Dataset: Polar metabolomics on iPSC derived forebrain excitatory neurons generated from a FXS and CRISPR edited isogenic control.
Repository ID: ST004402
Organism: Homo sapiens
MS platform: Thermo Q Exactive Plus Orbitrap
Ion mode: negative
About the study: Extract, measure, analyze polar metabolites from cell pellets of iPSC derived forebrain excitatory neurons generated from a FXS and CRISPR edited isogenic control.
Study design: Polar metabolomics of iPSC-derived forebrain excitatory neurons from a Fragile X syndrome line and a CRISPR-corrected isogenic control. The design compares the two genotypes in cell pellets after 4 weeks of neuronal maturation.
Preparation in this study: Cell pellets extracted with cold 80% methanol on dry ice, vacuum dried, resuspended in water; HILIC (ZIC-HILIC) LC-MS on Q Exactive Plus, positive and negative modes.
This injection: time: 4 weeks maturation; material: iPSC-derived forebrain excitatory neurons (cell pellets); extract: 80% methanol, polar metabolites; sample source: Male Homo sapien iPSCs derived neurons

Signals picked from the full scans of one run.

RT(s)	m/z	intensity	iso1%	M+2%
469	102.018	1.7e5	-	-
469	292.892	1.7e5	-	-
469	88.003	1.1e5	-	-
469	157.907	1.0e5	-	-
469	105.018	9.3e4	-	-
469	110.925	8.2e4	-	-
469	262.784	7.4e4	-	-
469	311.902	4.5e4	-	-
469	173.957	3.5e4	-	-
469	268.914	3.5e4	-	-
470	176.056	2.1e5	-	-
470	154.946	1.5e5	-	-
470	116.034	1.5e5	-	-
470	180.859	1.0e5	-	-
470	252.942	7.9e4	-	-
470	266.804	7.7e4	-	-
470	177.859	7.6e4	-	-
470	187.097	7.4e4	-	-
470	178.858	7.3e4	-	-
470	174.860	6.2e4	-	-
470	170.828	5.1e4	-	-
470	264.781	5.0e4	-	-
470	260.787	4.6e4	-	-
470	272.795	4.4e4	-	-
470	328.062	3.9e4	-	-
470	156.029	3.6e4	-	-
470	153.030	3.6e4	-	-
471	268.801	1.5e5	-	-
471	268.902	1.0e5	-	-
471	344.110	3.6e4	-	-
472	213.971	2.4e5	-	-
472	192.066	2.4e5	-	-
472	209.934	2.1e5	-	-
472	220.048	1.5e5	-	-
472	247.920	1.4e5	-	-
472	158.081	1.1e5	-	-
472	227.951	1.0e5	-	-
472	182.074	9.4e4	-	-
472	229.948	9.0e4	-	-
472	175.996	8.6e4	-	-
472	211.931	6.4e4	-	-
472	270.899	5.2e4	-	-
472	72.992	5.0e4	-	-
472	177.993	5.0e4	-	-
472	234.930	4.3e4	-	-
472	273.974	4.1e4	-	-
472	285.910	3.6e4	-	-
472	190.061	3.5e4	-	-
472	245.924	1.7e5	-	-
472	283.030	1.1e5	-	-
472	319.007	9.6e4	15	38
472	300.002	4.2e4	-	-
473	160.841	2.4e5	-	-
473	162.838	2.3e5	-	-
473	154.868	1.7e5	-	-
473	326.065	9.0e4	-	-
473	221.053	7.8e4	-	-
473	297.053	7.0e4	-	-
473	361.008	6.9e4	-	-
473	118.045	5.9e4	-	-
473	197.092	5.8e4	-	-
473	329.153	5.7e4	-	-
473	219.034	5.4e4	-	-
473	428.947	4.0e4	-	-
473	74.961	3.8e4	-	-
473	426.950	3.6e4	-	-
474	353.014	4.8e4	-	-
474	355.011	3.8e4	-	-
475	134.864	2.1e5	-	-
475	168.835	1.7e5	-	-
475	99.007	1.1e5	-	-
475	210.945	1.1e5	-	-
475	379.083	9.9e4	-	-
475	136.862	9.5e4	-	-
475	191.019	9.3e4	-	-
475	330.166	8.6e4	20	-
475	254.078	7.3e4	-	-
475	250.916	6.8e4	-	-
475	308.116	6.8e4	30	-
475	369.121	6.5e4	14	-
475	135.894	6.2e4	-	-
475	174.828	5.7e4	-	-
475	171.831	4.8e4	-	-
475	368.992	4.7e4	-	-
475	245.078	4.2e4	-	-
475	370.989	3.6e4	-	-
475	295.055	1.4e5	-	-
475	265.148	3.3e4	-	-
476	228.993	2.1e5	-	-
476	199.804	1.6e5	-	-
476	311.033	1.0e5	6	33
476	111.008	7.7e4	-	-
476	226.012	7.3e4	-	-
476	103.998	6.9e4	-	-
476	239.077	6.7e4	-	-
476	156.066	5.9e4	-	-
476	140.071	5.7e4	-	-
476	139.006	4.7e4	-	-
476	177.012	3.9e4	-	-
476	291.927	3.5e4	-	-
476	351.883	3.4e4	-	-
476	154.927	3.3e4	-	-
476	331.002	4.8e4	-	-
478	119.034	1.3e5	-	-
478	293.010	5.2e4	-	-
478	233.968	4.0e4	-	-
478	436.096	4.0e4	23	47
478	228.000	4.0e4	-	-
478	201.801	3.7e4	-	-
478	329.006	8.6e4	-	-
479	118.046	1.0e5	-	-
479	126.055	7.9e4	-	-
479	253.915	7.4e4	-	-
479	94.971	7.3e4	-	-
479	251.918	7.1e4	-	-
479	119.946	5.8e4	-	-
479	172.070	5.7e4	-	-
479	245.095	5.7e4	-	-
479	180.077	5.5e4	-	-
479	293.029	4.9e4	-	-
479	128.071	4.0e4	-	-
479	452.073	3.7e4	-	-
479	192.077	3.6e4	-	-
479	255.913	4.0e4	-	-
481	210.078	1.8e5	-	-
481	205.072	1.2e5	-	-
481	306.100	1.1e5	-	-
481	146.045	9.7e4	-	-
481	226.073	8.8e4	-	-
481	155.035	8.8e4	-	-
481	330.003	8.6e4	-	-
481	132.039	6.2e4	-	-
481	137.046	6.2e4	-	-
481	378.137	6.0e4	21	10
481	143.035	5.7e4	-	-
481	144.019	4.8e4	-	-
481	149.054	4.4e4	-	-
481	158.054	4.2e4	-	-
481	190.062	4.2e4	-	-
481	281.151	4.0e4	-	-
481	212.057	3.9e4	-	-
481	164.065	3.6e4	-	-
481	187.081	3.5e4	-	-
481	319.047	3.3e4	-	-
481	317.050	9.0e4	-	-
482	146.965	7.7e4	-	-
482	119.047	7.0e4	-	-
482	394.115	6.7e4	-	-
482	182.963	6.6e4	-	-
482	217.084	3.5e4	-	-
482	94.037	3.5e4	-	-
482	281.073	9.9e4	-	-
482	400.131	8.2e4	11	-
482	412.088	3.9e4	-	-
483	129.018	2.0e5	-	-
483	300.130	1.2e5	15	-
483	135.970	6.3e4	-	-
483	238.010	6.1e4	-	-
483	292.067	3.6e4	-	-
484	292.017	1.1e5	-	-
485	174.008	8.5e4	-	-
485	107.037	6.8e4	-	-
485	177.040	6.7e4	-	-
485	139.983	6.6e4	-	-
485	219.088	6.1e4	-	-
485	158.030	5.3e4	-	-
485	118.009	4.5e4	-	-
485	234.100	3.8e4	-	-
485	211.083	3.6e4	-	-
485	375.154	6.0e4	12	-
485	329.139	3.8e4	-	-
486	76.003	6.5e4	-	-
486	460.168	5.2e4	-	-
486	106.980	4.6e4	-	-
486	167.107	4.5e4	-	-
486	115.014	4.2e4	-	-
486	115.050	4.1e4	-	-
486	151.039	3.9e4	-	-
486	94.040	3.8e4	-	-
486	97.003	3.7e4	-	-
486	188.020	3.4e4	-	-
488	295.103	4.1e4	-	-
488	312.047	4.0e4	-	-
489	197.021	1.7e5	-	-
489	242.080	1.0e5	-	-
489	94.003	9.3e4	-	-
489	310.078	5.8e4	-	-
489	79.029	4.5e4	-	-
489	104.024	4.0e4	-	-
489	226.048	3.9e4	-	-
489	84.019	3.7e4	-	-
491	256.096	2.1e5	11	-
491	271.091	1.2e5	-	-
491	387.165	8.2e4	11	-
491	211.097	5.4e4	-	-
491	170.081	4.4e4	-	-
491	215.039	4.0e4	-	-
491	341.150	3.4e4	-	-
491	292.073	3.2e4	-	-
491	310.115	1.6e5	13	-
